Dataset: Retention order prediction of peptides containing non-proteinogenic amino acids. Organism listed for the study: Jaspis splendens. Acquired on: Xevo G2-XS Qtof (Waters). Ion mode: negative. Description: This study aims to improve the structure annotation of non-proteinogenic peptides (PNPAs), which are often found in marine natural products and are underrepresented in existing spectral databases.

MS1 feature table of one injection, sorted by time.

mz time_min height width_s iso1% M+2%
988.505 9.21 2.2e2 1 - -
1885.055 9.21 4.5e2 1 41 -
1910.059 9.21 2.6e2 1 - -
894.986 9.22 4.5e2 1 - -
1987.129 9.22 2.6e2 2 - -
1000.514 9.22 5.2e2 1 - -
947.029 9.22 4.7e2 2 - -
956.058 9.22 4.5e2 1 - -
1916.991 9.22 2.6e2 1 - -
978.508 9.22 3.4e2 2 - -
1937.985 9.22 2.9e2 1 61 -
972.549 9.22 2.8e2 1 - -
200.861 9.22 2.7e2 1 - -
1986.092 9.22 2.5e2 3 - -
971.040 9.22 2.2e2 1 - -
1918.032 9.22 4.8e2 1 - -
1940.548 9.22 2.5e2 3 - -
973.513 9.22 2.5e2 2 - -
1941.053 9.22 2.2e2 1 - -
988.010 9.22 2.2e2 1 - -
1912.090 9.22 4.2e2 1 - -
1947.062 9.22 3.7e2 3 - -
895.002 9.22 3.2e2 2 - -
946.548 9.22 2.7e2 1 - -
998.001 9.22 2.3e2 1 - -
1016.069 9.23 3.7e2 1 - -
947.540 9.23 2.9e2 1 63 -
1943.043 9.23 2.4e2 1 - -
957.503 9.23 4.1e2 2 - -
988.036 9.23 3.9e2 3 - -
1910.063 9.23 2.5e2 0 - -
265.124 9.23 2.3e2 1 - -
1918.064 9.23 3.4e2 1 - -
265.118 9.23 2.7e2 1 - -
115.918 9.23 2.2e2 1 - -
2000.992 9.23 5.7e2 3 - -
1932.007 9.23 3.2e2 1 - -
978.550 9.23 2.7e2 1 - -
948.043 9.23 2.4e2 1 74 -
1946.058 9.23 3.2e2 1 - -
982.024 9.23 2.7e2 1 - -
339.203 9.23 2.2e2 1 - -
981.018 9.23 2.2e2 2 - -
965.543 9.24 5.8e2 1 - -
895.503 9.24 5.7e2 0 - -
971.026 9.24 3.5e2 1 - -
995.531 9.24 3.4e2 2 - -
1960.057 9.24 2.9e2 2 - -
958.537 9.24 2.6e2 3 - -
939.611 9.24 3.6e2 1 - -
979.543 9.24 3.5e2 2 - -
1940.005 9.24 2.7e2 2 - -
993.568 9.24 5.6e2 1 - -
999.540 9.24 5.3e2 1 50 -
973.015 9.24 4.7e2 3 - -
1885.091 9.24 3.6e2 1 - -
1918.006 9.24 3.1e2 1 - -
1001.015 9.24 2.8e2 2 - -
970.025 9.24 2.5e2 1 - -
1936.977 9.24 2.4e2 1 - -
978.010 9.24 2.3e2 1 - -
895.015 9.24 2.2e2 1 - -
966.006 9.24 2.5e2 1 - -
943.047 9.24 2.4e2 1 - -
958.004 9.24 3.7e2 1 - -
955.552 9.24 3.5e2 1 - -
1015.572 9.24 3.0e2 1 - -
200.858 9.24 2.6e2 2 - -
1022.979 9.24 2.4e2 1 - -
981.511 9.24 2.3e2 2 - -
1015.539 9.25 3.5e2 2 84 -
895.494 9.25 3.4e2 1 - -
265.121 9.25 2.9e2 1 - -
1913.072 9.25 4.7e2 1 - -
966.048 9.25 4.1e2 1 - -
954.496 9.25 3.9e2 1 78 -
948.019 9.25 3.2e2 1 - -
1916.053 9.25 4.3e2 2 121 54
958.513 9.25 3.8e2 4 - -
101.935 9.25 2.6e2 1 - -
988.519 9.25 3.1e2 1 - -
1914.061 9.25 3.8e2 2 - -
946.516 9.25 3.3e2 2 - -
1935.967 9.25 3.1e2 3 - -
1976.028 9.25 2.3e2 1 - -
895.001 9.26 3.6e2 2 - -
1916.090 9.26 2.8e2 2 - -
895.980 9.26 2.3e2 1 - -
1959.010 9.26 2.2e2 1 - -
948.035 9.26 3.9e2 1 - -
943.029 9.26 3.7e2 1 - -
980.020 9.26 3.3e2 2 - -
1946.035 9.26 2.9e2 1 - -
959.018 9.26 2.6e2 1 76 -
999.980 9.26 5.7e2 1 - -
965.524 9.26 4.8e2 2 - -
1913.007 9.26 2.8e2 1 - -
948.522 9.26 2.2e2 1 - -
1999.935 9.26 3.9e2 1 - -
988.540 9.26 3.0e2 1 - -
117.925 9.26 2.8e2 1 - -
200.862 9.26 2.2e2 2 - -
1000.524 9.26 2.9e2 1 - -
1944.031 9.26 2.9e2 1 - -
946.498 9.26 2.7e2 1 - -
1885.089 9.26 2.7e2 1 - -
970.514 9.26 3.2e2 1 71 -
966.029 9.27 4.5e2 1 - -
1000.036 9.27 3.9e2 1 - -
1913.037 9.27 3.4e2 1 - -
979.518 9.27 4.1e2 1 - -
978.532 9.27 5.5e2 1 - -
973.521 9.27 4.6e2 1 - -
971.529 9.27 4.2e2 3 - -
1000.481 9.27 3.5e2 2 - -
1946.060 9.27 2.9e2 1 86 -
1919.059 9.27 2.8e2 1 - -
978.036 9.27 2.3e2 1 - -
969.525 9.27 2.3e2 1 - -
988.502 9.27 2.2e2 1 - -
988.024 9.27 3.9e2 1 - -
943.042 9.27 3.3e2 1 - -
1001.501 9.27 2.8e2 1 - -
954.533 9.28 5.6e2 2 - -
978.522 9.28 4.0e2 3 - -
1253.628 9.28 3.2e2 1 53 -
959.007 9.28 2.4e2 2 - -
1932.053 9.28 4.6e2 1 - -
1916.045 9.28 2.9e2 1 - -
1046.074 9.28 2.6e2 1 - -
1976.055 9.28 2.1e2 1 - -
979.041 9.28 3.6e2 1 - -
1885.093 9.28 3.1e2 1 - -
970.492 9.28 3.1e2 1 - -
1016.042 9.28 2.6e2 2 - -
894.991 9.28 3.9e2 1 - -
981.019 9.28 2.6e2 1 - -
979.029 9.29 5.7e2 1 - -
1944.070 9.29 2.4e2 1 - -
957.031 9.29 3.9e2 3 - -
1885.057 9.29 3.8e2 3 - -
1916.028 9.29 3.5e2 1 - -
989.012 9.29 3.2e2 2 - -
200.858 9.29 2.4e2 1 - -
1910.017 9.29 2.3e2 0 - -
958.024 9.29 5.2e2 1 56 -
1932.067 9.29 5.4e2 3 - -
966.015 9.29 2.3e2 1 - -
972.007 9.29 2.2e2 4 - -
992.540 9.29 4.4e2 2 - -
973.515 9.29 4.2e2 1 - -
947.015 9.29 4.0e2 2 - -
1958.023 9.30 2.2e2 1 - -
988.037 9.30 4.4e2 1 - -
1000.519 9.30 3.8e2 1 - -
997.500 9.30 3.5e2 1 - -
895.995 9.30 3.3e2 2 - -
959.523 9.30 2.9e2 1 - -
1914.055 9.30 2.5e2 1 55 -
1023.499 9.30 2.4e2 1 - -
955.042 9.30 5.4e2 1 - -
946.524 9.30 4.0e2 1 - -
957.503 9.30 3.7e2 2 - -
973.542 9.30 3.6e2 2 - -
988.009 9.30 3.1e2 1 - -
1946.027 9.30 2.6e2 2 - -
957.528 9.30 4.2e2 1 - -
1001.008 9.30 3.7e2 3 - -
1913.092 9.30 3.0e2 3 - -
996.538 9.30 2.7e2 1 - -
996.012 9.30 2.2e2 1 - -
325.187 9.30 2.7e2 1 - -
977.529 9.30 2.2e2 4 - -
958.530 9.30 5.2e2 1 - -
895.526 9.30 3.7e2 1 - -
993.077 9.30 2.9e2 1 - -
969.513 9.30 2.6e2 1 - -
1884.085 9.31 4.0e2 1 - -
200.853 9.31 2.6e2 1 - -
988.522 9.31 2.4e2 1 - -
947.034 9.31 5.1e2 1 - -
1912.072 9.31 3.5e2 5 - -
947.509 9.31 2.7e2 2 80 -
1911.021 9.31 3.0e2 1 109 -
918.522 9.31 2.4e2 1 - -
943.021 9.31 2.2e2 1 - -
947.539 9.31 5.7e2 1 52 -
2001.014 9.31 4.8e2 2 - -
1932.102 9.31 3.2e2 2 - -
978.547 9.31 3.1e2 1 - -
988.044 9.31 2.6e2 1 - -
1933.023 9.31 2.4e2 1 - -
144.923 9.31 2.3e2 1 - -
971.518 9.32 3.8e2 1 - -
1918.076 9.32 3.6e2 1 44 -
958.002 9.32 3.4e2 2 - -
972.546 9.32 3.2e2 2 - -
969.541 9.32 3.0e2 0 125 -
1917.037 9.32 4.2e2 1 - -
979.002 9.32 3.7e2 1 - -
